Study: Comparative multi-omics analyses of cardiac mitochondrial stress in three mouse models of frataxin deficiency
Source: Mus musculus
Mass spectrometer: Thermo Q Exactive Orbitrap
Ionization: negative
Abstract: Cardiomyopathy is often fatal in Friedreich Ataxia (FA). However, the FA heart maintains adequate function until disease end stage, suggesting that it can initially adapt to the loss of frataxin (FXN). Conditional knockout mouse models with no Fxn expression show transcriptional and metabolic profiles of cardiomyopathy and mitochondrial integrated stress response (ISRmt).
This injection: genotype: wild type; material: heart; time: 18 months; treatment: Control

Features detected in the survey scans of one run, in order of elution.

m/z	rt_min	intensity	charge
241.217	13.58	2.8e4	-
280.013	13.60	1.1e5	-
480.972	13.60	1.0e5	-
135.024	13.60	4.8e4	-
625.186	13.60	3.0e4	-
410.564	13.60	2.5e4	-
208.028	13.60	2.3e4	-
82.455	13.60	2.1e4	-
254.913	13.62	2.8e5	-
127.004	13.62	7.1e4	-
304.982	13.62	6.2e4	-
135.024	13.62	6.1e4	-
564.063	13.62	4.2e4	-
764.050	13.62	3.8e4	-
522.954	13.62	3.0e4	-
131.046	13.62	2.1e4	-
171.103	13.64	6.3e4	-
647.928	13.64	5.0e4	-
862.026	13.64	3.4e4	-
177.019	13.64	2.4e4	-
160.025	13.64	2.1e4	-
304.992	13.66	4.5e4	-
424.977	13.66	4.1e4	-
135.071	13.66	3.6e4	-
119.039	13.66	3.1e4	-
389.958	13.66	2.5e4	-
198.959	13.66	2.3e4	-
415.037	13.68	1.1e5	-
346.948	13.68	1.1e5	-
328.937	13.68	8.7e4	-
344.987	13.68	8.3e4	-
72.009	13.68	2.5e4	-
125.900	13.68	2.0e4	-
423.022	13.70	1.8e5	1
228.996	13.70	5.6e4	-
422.026	13.70	4.9e4	-
364.958	13.70	3.0e4	-
309.992	13.70	2.0e4	-
481.050	13.70	2.0e4	-
256.236	13.70	2.0e4	-
